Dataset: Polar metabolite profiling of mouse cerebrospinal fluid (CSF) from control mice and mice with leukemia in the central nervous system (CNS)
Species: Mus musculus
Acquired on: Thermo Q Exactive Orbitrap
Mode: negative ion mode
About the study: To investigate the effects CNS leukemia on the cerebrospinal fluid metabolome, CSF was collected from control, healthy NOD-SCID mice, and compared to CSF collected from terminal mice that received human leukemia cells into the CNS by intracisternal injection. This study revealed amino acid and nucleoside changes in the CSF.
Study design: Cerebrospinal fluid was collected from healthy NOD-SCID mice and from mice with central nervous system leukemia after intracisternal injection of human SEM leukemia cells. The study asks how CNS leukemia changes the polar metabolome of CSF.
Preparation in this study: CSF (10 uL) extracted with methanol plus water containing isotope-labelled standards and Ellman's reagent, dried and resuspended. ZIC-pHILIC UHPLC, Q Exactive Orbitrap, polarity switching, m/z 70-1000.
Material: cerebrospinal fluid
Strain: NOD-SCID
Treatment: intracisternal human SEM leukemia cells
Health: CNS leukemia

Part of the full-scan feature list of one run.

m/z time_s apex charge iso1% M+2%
790.942 473 9.9e6 - - -
169.992 473 6.1e6 - - -
257.030 477 1.2e7 1 13 -
94.981 477 7.7e6 - - -
293.068 478 7.5e6 1 14 -
135.030 479 4.3e7 - - -
215.020 479 1.2e7 - - -
130.015 481 5.5e7 - - -
304.049 481 1.2e7 - - -
190.036 482 7.4e7 1 7 2
249.042 482 4.3e7 1 8 3
248.046 482 1.0e7 - - -
257.982 482 9.9e6 1 11 7
279.053 482 6.5e6 1 10 -
323.062 483 1.1e7 1 14 -
135.030 485 5.8e7 - - -
89.024 485 1.6e7 - - -
101.024 485 7.5e6 - - -
277.037 486 7.8e7 1 9 2
276.041 486 1.9e7 1 13 34
363.038 486 8.5e6 1 17 -
362.054 487 9.3e6 1 16 -
192.052 487 8.1e6 - - -
465.070 487 7.0e6 1 14 -
337.048 492 1.4e7 - - -
335.043 493 5.3e8 1 12 -
334.047 493 1.3e8 - - -
291.053 494 7.0e6 - - -
369.014 495 1.3e7 1 14 -
153.031 495 8.5e6 - - -
154.015 500 3.8e7 1 7 -
88.004 500 2.6e7 - - -
222.062 500 1.8e7 1 9 2
257.982 500 6.9e6 1 10 23
181.072 500 6.6e6 1 6 -
394.966 501 1.7e8 1 17 8
306.986 501 1.4e7 1 11 9
173.009 501 1.7e7 - - -
100.040 501 7.2e6 - - -
133.014 503 1.3e7 - - -
154.999 503 8.1e6 - - -
201.041 503 6.3e6 - - -
394.966 505 1.5e8 1 16 8
306.986 505 1.2e7 - - -
201.052 506 1.0e8 1 7 1
96.970 506 1.9e7 - - -
103.004 507 2.4e8 - - -
365.084 507 1.2e7 1 21 7
98.967 507 9.9e6 - - -
101.024 509 1.1e7 - - -
394.966 511 7.0e8 1 15 8
306.986 511 6.8e7 1 11 9
257.982 511 1.4e7 - - -
364.992 511 1.3e7 1 20 -
277.037 511 1.1e7 1 11 -
163.018 511 1.1e7 - - -
371.020 511 9.8e6 - - -
291.053 511 7.3e6 - - -
291.084 511 6.2e6 - - -
327.057 512 6.2e7 - - -
165.040 512 3.3e8 1 6 -
309.064 512 4.5e7 1 11 -
337.059 512 4.0e7 - - -
135.024 512 2.2e7 - - -
329.073 512 1.2e7 - - -
487.040 512 1.2e7 - - -
308.067 512 1.2e7 - - -
336.062 512 1.1e7 - - -
135.072 512 6.2e6 - - -
135.030 514 2.9e9 1 5 1
163.025 514 1.4e9 1 6 1
103.004 514 3.1e8 1 3 1
280.056 514 2.7e7 - - -
299.062 514 1.9e7 - - -
75.009 514 1.7e7 - - -
313.024 514 1.3e7 1 9 -
459.046 514 9.3e6 1 23 7
278.057 515 7.7e7 - - -
271.067 515 1.4e7 - - -
279.053 515 3.1e8 - - -
307.048 515 2.3e8 1 10 -
394.966 515 8.2e7 - - -
341.019 515 1.5e7 - - -
135.034 515 1.4e7 - - -
163.018 515 1.0e7 - - -
323.008 515 1.0e7 1 12 -
117.019 515 8.4e6 - - -
328.061 515 7.8e6 - - -
396.961 515 7.1e6 - - -
281.058 515 6.6e6 1 4 -
306.052 517 5.8e7 - - -
321.083 520 8.6e6 - - -
309.047 520 8.3e7 1 11 -
115.004 520 3.0e7 - - -
323.062 520 1.2e7 - - -
281.052 521 3.2e7 1 10 3
226.939 522 8.0e6 - - -
224.941 522 7.6e6 - - -
394.966 523 1.0e8 1 15 9
190.036 523 6.0e7 1 7 -
145.008 523 2.3e7 - - -
306.986 523 1.1e7 1 14 6
145.006 523 6.2e6 - - -
289.037 524 6.7e6 1 12 -
235.046 525 6.1e7 1 9 2
145.008 525 3.1e7 - - -
407.065 525 1.8e7 1 11 4
379.070 525 1.3e7 1 9 24
317.033 525 7.4e6 1 15 -
144.967 525 6.7e6 - - -
145.014 527 3.9e9 1 6 1
115.004 527 9.4e7 1 5 -
180.991 527 7.9e7 - - -
182.988 527 2.7e7 - - -
285.025 527 1.9e7 - - -
362.042 527 1.4e7 - - -
71.014 527 1.2e7 - - -
292.039 527 7.5e6 - - -
291.036 528 6.2e7 - - -
363.038 528 5.1e7 1 15 -
435.059 528 9.1e6 1 22 2
144.968 528 8.5e6 - - -
142.999 530 1.3e7 - - -
390.037 530 1.2e7 - - -
152.996 530 7.1e6 - - -
391.033 531 5.0e7 1 12 4
383.047 531 3.5e7 1 15 -
191.020 531 1.3e8 1 6 2
129.019 531 9.7e7 1 6 -
337.042 531 5.2e7 1 12 4
145.009 531 2.3e7 - - -
305.052 533 4.3e7 - - -
231.051 533 2.4e7 - - -
379.033 533 1.1e7 1 12 1
308.099 533 9.2e6 - - -
325.042 533 7.4e6 - - -
183.007 534 1.2e7 - - -
307.031 534 6.9e6 - - -
351.038 534 6.2e6 - - -
365.054 536 6.3e7 1 12 3
161.009 536 6.3e7 - - -
96.970 536 4.7e7 - - -
87.009 536 3.6e7 - - -
98.967 536 1.8e7 - - -
364.057 536 1.5e7 - - -
336.063 537 1.1e7 - - -
234.062 537 8.0e6 1 8 -
215.033 538 1.4e8 1 6 32
309.064 538 3.9e7 - - -
179.020 538 1.2e7 - - -
231.062 538 9.7e6 1 12 12
334.076 538 6.6e6 - - -
306.985 539 1.0e7 1 12 10
394.966 539 1.3e8 1 15 8
311.062 539 1.7e7 - - -
167.045 539 1.1e7 - - -
165.040 541 9.9e8 1 6 -
195.051 541 8.2e6 - - -
331.089 541 7.0e6 1 10 -
339.074 542 4.0e8 1 11 3
338.078 542 1.0e8 - - -
293.051 542 1.4e7 - - -
353.054 543 3.1e7 - - -
89.024 544 2.5e7 - - -
352.057 545 7.4e6 - - -
337.059 546 4.1e7 - - -
308.067 546 1.0e7 - - -
113.024 546 9.0e6 - - -
353.090 546 8.4e6 - - -
179.056 546 8.3e6 1 10 -
147.030 547 1.6e7 - - -
439.090 547 1.3e7 - - -
349.078 547 1.2e7 - - -
119.035 547 7.3e6 - - -
335.062 547 7.2e6 - - -
435.079 547 7.0e6 - - -
265.056 549 3.5e7 1 9 -
89.024 549 2.4e7 1 3 -
127.004 549 9.1e6 - - -
106.996 550 1.2e7 - - -
419.064 550 7.0e6 - - -
245.030 551 2.1e7 - - -
307.048 552 7.7e6 - - -
124.040 553 8.5e6 - - -
363.038 553 6.7e6 - - -
394.965 555 1.6e8 1 15 9
306.986 555 1.7e7 1 12 9
128.035 555 1.3e7 - - -
145.062 557 5.8e7 1 5 -
337.042 557 9.4e6 - - -
100.040 557 9.1e6 1 7 -
391.033 557 6.8e6 - - -
101.024 558 3.5e7 1 5 -
119.035 558 1.9e7 1 5 -
217.035 558 9.3e6 - - -
217.047 560 1.8e7 - - -
124.007 561 2.2e7 1 2 4
106.996 561 1.4e7 - - -
98.967 561 6.4e6 - - -
367.052 563 4.8e7 1 13 3
100.040 565 1.1e7 - - -
375.038 565 9.4e6 1 14 -
175.025 566 3.6e8 1 7 1
128.035 566 2.2e7 - - -
409.099 568 1.2e7 1 16 -
124.040 568 6.8e6 - - -
379.089 571 1.7e7 1 17 3
261.073 571 7.7e6 1 8 -
100.040 573 8.9e6 - - -
115.004 573 8.8e6 - - -
394.965 574 3.1e8 1 16 8
306.985 574 3.2e7 1 13 7
257.981 574 9.9e6 1 12 -
98.967 574 6.7e6 - - -
291.036 576 8.3e6 1 11 -
247.046 579 1.8e7 - - -
209.030 581 1.1e7 - - -
409.044 581 9.8e6 1 12 -
383.047 581 7.9e6 1 11 -
147.030 584 3.3e7 - - -
106.996 584 1.5e7 - - -
111.009 584 6.5e6 - - -
203.020 585 1.4e7 - - -
128.035 590 1.8e7 - - -
123.999 590 7.9e6 - - -
106.996 592 1.5e7 - - -
94.981 592 1.2e7 - - -
174.041 592 8.9e6 1 6 -
100.040 592 8.1e6 - - -
75.009 595 4.0e7 - - -
391.033 600 2.6e7 1 14 4
277.056 600 1.5e7 1 13 -
123.999 600 6.8e6 - - -
390.037 600 6.6e6 - - -
75.009 601 1.0e8 - - -
394.966 604 1.3e8 1 17 8
435.078 604 2.5e7 1 18 -
306.986 604 1.2e7 1 13 8
277.943 606 2.4e7 1 7 9
319.031 606 7.5e6 1 13 -
394.965 608 5.1e7 1 15 9
123.999 608 7.4e6 - - -
274.057 609 1.2e7 1 13 2
275.041 609 3.1e7 1 12 -
199.025 609 1.5e7 - - -
164.056 612 5.8e7 - - -
89.024 614 2.2e7 1 3 -
106.996 614 1.4e7 - - -
94.981 614 1.2e7 - - -
117.019 616 1.2e7 - - -
85.029 616 7.5e6 - - -
409.044 622 8.0e7 1 14 4
209.030 622 7.6e7 1 6 -
401.058 622 5.1e7 1 13 3
427.054 622 4.9e7 1 15 3
419.068 622 3.7e7 1 14 -
391.033 622 3.7e7 1 14 4
383.047 622 3.2e7 1 12 -
99.009 622 2.6e7 - - -
408.047 622 2.0e7 - - -
106.996 622 1.2e7 - - -
426.058 622 1.1e7 - - -
85.029 622 1.1e7 - - -
390.037 622 8.6e6 - - -
191.020 624 2.3e8 - - -
128.035 624 1.8e7 - - -
147.030 625 2.1e8 - - -
163.025 625 1.1e8 - - -
87.009 625 4.7e7 - - -
100.040 625 1.6e7 - - -
192.023 625 1.5e7 - - -
127.004 625 1.4e7 - - -
129.019 628 2.8e8 1 6 -
111.009 628 4.7e7 - - -
99.009 628 3.0e7 - - -
148.033 628 1.2e7 - - -
163.025 630 1.9e8 1 6 -
425.038 630 5.2e7 1 14 -
101.024 630 3.5e7 - - -
128.035 630 2.1e7 - - -
127.004 630 1.7e7 - - -
208.018 630 1.4e7 - - -
424.042 630 1.3e7 - - -
116.035 630 8.6e6 - - -
417.053 630 8.4e6 1 12 -
207.015 631 1.9e8 - - -
415.037 633 3.7e7 1 14 -
423.023 633 1.0e8 1 13 -
407.028 633 6.2e7 1 13 -
99.009 633 2.9e7 - - -
422.027 633 2.5e7 - - -
100.040 633 2.0e7 - - -
245.971 633 1.7e7 1 9 5
406.032 633 1.5e7 - - -
399.042 633 1.0e7 - - -
75.009 635 8.0e7 - - -
75.009 639 3.7e7 - - -
377.017 641 2.3e7 1 11 -
395.028 641 2.2e7 1 13 4
106.996 641 1.5e7 - - -
103.004 641 6.4e6 - - -
105.019 643 3.0e8 - - -
100.040 646 1.1e7 - - -
355.016 646 9.0e6 1 12 -
105.019 647 3.7e8 - - -
362.006 647 7.4e7 - - -
177.004 647 5.5e7 1 6 -
133.014 647 2.7e7 - - -
363.002 649 3.0e8 1 12 3
349.022 649 1.0e7 1 13 -
106.023 649 1.3e7 - - -
96.970 651 1.8e7 - - -
99.009 651 1.3e7 - - -
319.012 651 6.9e6 - - -
170.994 652 2.5e7 - - -
192.051 652 1.4e7 1 6 -
422.039 652 8.6e6 1 11 -
127.004 652 7.8e6 - - -
179.056 654 2.2e7 - - -
123.999 655 8.4e6 1 8 6
394.965 657 2.2e8 1 15 8
153.997 657 9.3e7 - - -
306.985 657 2.3e7 1 12 10
145.014 657 2.0e7 - - -
257.981 657 9.1e6 1 14 -
217.035 657 7.9e6 - - -
321.027 657 7.0e6 1 9 -
393.012 659 1.5e8 1 13 3
392.016 659 3.7e7 - - -
75.009 660 2.1e7 - - -
128.035 662 1.3e7 - - -
379.033 662 1.1e7 - - -
311.062 662 9.9e6 - - -
135.024 663 8.1e6 - - -
207.015 666 3.2e8 1 7 -
135.030 668 1.3e9 - - -
137.034 668 1.4e7 - - -
423.023 670 5.0e8 1 13 3
422.027 670 1.2e8 - - -
136.033 670 6.3e7 - - -
415.037 670 1.7e7 - - -
273.025 670 1.3e7 1 12 3
117.019 670 6.3e6 - - -
88.988 671 8.2e6 - - -
135.034 671 7.2e6 - - -
89.024 673 9.6e6 - - -
394.965 674 1.9e7 1 15 9
129.019 674 2.7e7 - - -
128.035 676 1.2e7 - - -
135.025 678 6.2e6 - - -
123.999 679 8.4e6 - - -
394.966 682 9.3e7 1 16 9
306.985 682 8.8e6 1 14 9
88.988 682 9.5e6 - - -
145.014 684 1.4e7 - - -
153.997 687 8.6e7 - - -
106.996 687 1.8e7 - - -
394.966 690 6.2e7 1 17 9
335.007 694 9.2e7 1 10 3
334.010 694 2.4e7 - - -
246.990 694 2.1e7 1 7 -
136.033 694 1.6e7 - - -
123.999 694 9.3e6 - - -
118.999 695 1.2e8 1 3 -
106.996 697 2.0e7 - - -
153.997 702 9.6e7 - - -
96.970 702 7.2e6 - - -
425.039 703 4.6e7 1 14 -
424.042 703 1.1e7 - - -
337.022 703 9.7e6 1 7 -
394.965 705 2.7e8 1 15 8
306.985 705 2.6e7 1 12 7
147.030 705 2.2e7 - - -
257.981 705 1.7e7 - - -
145.014 705 1.4e7 - - -
165.040 706 1.7e8 1 5 1
209.030 706 1.1e8 1 7 2
427.054 706 6.0e7 1 14 4
88.988 706 5.0e7 - - -
426.058 706 1.6e7 - - -
279.036 708 6.8e6 - - -
304.996 711 1.3e7 1 10 2
307.012 711 9.3e7 1 10 3
306.015 711 2.4e7 - - -
88.988 713 3.7e8 - - -
220.940 714 9.6e7 1 3 3
148.955 714 2.1e7 - - -
89.991 714 7.7e6 - - -
298.917 716 4.3e7 - - -
88.988 718 3.5e8 - - -
394.966 719 2.0e7 1 16 8
88.988 722 2.1e8 - - -
394.965 724 3.2e7 - - -
128.035 724 1.0e7 - - -
153.997 726 9.5e7 - - -
235.010 727 3.4e7 1 9 -
138.971 727 2.9e7 - - -
232.046 727 1.2e7 1 10 -
96.960 729 3.7e7 - - -
194.928 729 2.2e7 - - -
